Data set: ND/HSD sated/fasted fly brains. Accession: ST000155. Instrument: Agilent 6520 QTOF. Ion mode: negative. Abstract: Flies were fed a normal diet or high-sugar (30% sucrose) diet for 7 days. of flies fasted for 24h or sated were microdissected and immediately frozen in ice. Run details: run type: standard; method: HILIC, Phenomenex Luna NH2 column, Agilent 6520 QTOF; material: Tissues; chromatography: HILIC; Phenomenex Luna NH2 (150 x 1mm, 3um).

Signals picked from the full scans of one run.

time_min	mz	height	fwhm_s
8.64	239.095	1.2e3	17
8.66	209.933	5.7e2	24
8.67	209.071	7.4e2	34
8.67	337.898	6.2e2	38
8.69	199.169	9.6e2	40
8.69	214.913	7.1e2	22
8.69	386.818	6.5e2	19
8.71	285.046	1.1e3	40
8.71	380.975	5.8e2	28
8.72	338.892	5.2e2	16
8.72	706.988	5.2e2	9
8.74	352.856	6.3e2	14
8.79	227.200	9.3e2	16
8.79	358.878	7.3e2	14
8.81	254.961	8.6e2	6
8.84	312.904	5.4e2	13
8.86	214.910	7.3e2	13
8.87	234.922	9.7e2	23
8.89	249.032	1.1e3	6
8.89	435.083	1.0e3	10
8.89	285.043	7.9e2	6
8.89	272.877	5.6e2	9
8.89	180.987	5.4e2	4
8.91	417.078	8.4e2	10
8.91	135.971	7.5e2	10
8.91	171.100	6.9e2	8
8.91	256.234	5.7e2	26
8.91	257.926	5.1e2	11
8.94	120.038	1.3e3	10
8.94	983.996	1.3e3	20
8.94	417.072	1.0e3	13
8.94	794.009	6.7e2	10
8.94	807.988	6.2e2	11
8.94	135.970	5.8e2	10
8.96	209.065	7.1e2	13
8.97	177.041	9.3e2	6
8.97	150.937	6.1e2	12
8.97	212.910	5.9e2	11
8.99	188.940	6.9e2	18
8.99	119.978	6.9e2	10
8.99	314.919	5.2e2	7
9.01	129.091	7.4e2	23
9.01	358.881	6.4e2	18
9.02	239.061	5.2e2	13
9.04	192.902	1.3e3	76
9.04	208.069	1.1e3	43
9.04	271.083	7.0e2	6
9.04	313.928	6.4e2	12
9.04	352.857	5.7e2	14
9.07	61.989	1.0e3	11
9.11	958.968	6.2e2	21
9.12	150.939	6.8e2	16
9.12	235.178	6.7e2	24
9.14	208.072	1.3e3	8
9.14	285.046	8.4e2	39
9.14	209.068	6.3e2	34
9.14	241.217	5.5e2	25
9.16	247.052	1.2e3	13
9.16	212.915	6.2e2	5
9.17	140.937	5.4e2	9
9.21	258.920	1.2e3	16
9.21	135.971	6.7e2	97
9.22	188.937	8.4e2	35
9.24	364.892	5.3e2	6
9.27	233.922	1.2e3	14
9.29	214.913	8.8e2	11
9.29	177.037	6.7e2	23
9.31	204.913	7.0e2	34
9.32	358.880	5.2e2	13
9.36	234.921	1.0e3	28
9.37	227.201	7.0e2	61
9.39	270.880	1.1e3	10
9.39	192.904	1.1e3	13
9.42	119.976	6.9e2	17
9.47	115.074	7.0e2	10
9.47	261.058	5.4e2	9
9.49	254.958	1.0e3	40
9.49	253.020	6.8e2	59
9.49	199.168	6.6e2	27
9.51	352.853	5.4e2	14
9.52	352.859	5.8e2	14
9.54	192.901	1.1e3	64
9.54	270.883	1.1e3	9
9.54	138.939	8.7e2	29
9.54	235.181	8.1e2	8
9.54	150.939	5.2e2	36
9.56	270.879	1.3e3	17
9.62	794.010	1.1e3	5
9.62	1030.012	1.0e3	148
9.62	1031.983	1.0e3	7
9.62	1015.983	8.9e2	19
9.62	807.984	8.6e2	13
9.64	188.940	5.6e2	10
9.66	691.980	8.2e2	6
9.66	186.974	5.7e2	10
9.69	1042.036	6.3e2	10
9.72	354.852	6.4e2	25
9.72	198.954	6.4e2	10
9.74	208.072	8.1e2	15
9.74	212.916	5.4e2	7
9.76	132.937	1.2e3	9
9.79	691.969	6.8e2	4
9.79	121.028	5.6e2	14
9.81	188.938	8.2e2	15
9.82	234.921	1.3e3	8
9.82	285.099	1.2e3	37
9.82	249.026	9.6e2	7
9.82	285.044	8.4e2	33
9.84	115.076	1.0e3	23
9.86	233.044	1.2e3	43
9.86	958.974	5.6e2	44
9.92	186.973	6.3e2	37
9.94	208.069	1.1e3	28
9.94	354.854	5.4e2	41
9.96	176.928	1.3e3	112
9.97	177.040	8.2e2	28
9.99	114.927	5.7e2	27
10.01	121.028	6.0e2	9
10.01	174.058	5.3e2	31
10.02	366.883	6.9e2	18
10.02	294.894	6.0e2	6
10.04	283.266	1.0e3	6
10.04	235.180	6.2e2	17
10.06	254.960	8.3e2	6
10.07	234.923	1.3e3	26
10.11	129.090	5.3e2	15
10.12	140.938	6.3e2	105
10.16	152.935	7.5e2	31
10.21	294.886	5.8e2	7
10.22	227.200	6.3e2	17
10.22	177.037	5.9e2	7
10.22	253.022	5.2e2	13
10.24	270.882	1.2e3	51
10.24	352.858	6.8e2	35
10.27	212.913	6.3e2	49
10.27	293.888	6.2e2	37
10.31	150.937	6.6e2	12
10.31	198.960	5.9e2	8
10.32	691.978	7.4e2	34
10.32	196.902	6.3e2	20
10.34	193.053	1.2e3	74
10.34	214.914	9.2e2	43
10.34	152.934	5.7e2	13
10.34	230.914	5.3e2	18
10.36	204.912	9.8e2	58
10.36	352.855	6.7e2	11
10.36	230.919	6.2e2	23
10.39	983.995	5.3e2	6
10.41	364.888	1.2e3	102
10.42	270.886	1.1e3	13
10.42	177.037	6.5e2	4
10.44	228.162	6.5e2	17
10.44	152.938	6.1e2	17
10.46	174.057	5.5e2	14
10.47	199.169	7.1e2	17
10.47	256.236	6.0e2	22
10.52	188.937	1.2e3	22
10.52	192.902	1.1e3	19
10.54	140.934	6.7e2	10
10.54	339.034	6.5e2	11
10.54	370.865	5.2e2	43
10.57	186.971	6.7e2	15
10.57	230.917	5.6e2	7
10.59	180.990	5.4e2	5
10.61	254.958	1.3e3	41
10.62	177.038	6.7e2	13
10.62	807.991	5.2e2	97
10.64	196.905	6.8e2	7
10.67	258.924	9.9e2	12
10.67	198.960	5.7e2	13
10.69	138.941	1.2e3	85
10.69	285.101	1.0e3	12
10.69	294.895	5.8e2	13
10.69	173.077	5.5e2	28
10.69	216.919	5.3e2	32
10.72	366.886	5.7e2	36
10.75	129.089	5.2e2	12
10.77	325.018	1.1e3	70
10.77	983.993	6.5e2	7
10.79	122.967	1.2e3	72
10.79	204.913	1.0e3	37
10.79	352.854	7.1e2	10
10.79	984.000	5.5e2	42
10.80	196.900	6.4e2	19
10.84	270.885	1.1e3	14
10.84	176.930	8.2e2	8
10.84	285.046	6.0e2	8
10.84	135.969	6.0e2	9
10.84	287.910	5.2e2	21
10.85	143.107	1.1e3	77
10.87	283.264	1.3e3	115
10.87	258.921	1.2e3	5
10.87	161.010	7.1e2	12
10.87	220.888	6.5e2	19
10.89	249.031	9.2e2	16
10.89	150.941	7.2e2	9
10.89	152.937	7.1e2	10
10.89	997.012	5.9e2	54
10.89	186.971	5.8e2	8
10.89	294.892	5.2e2	13
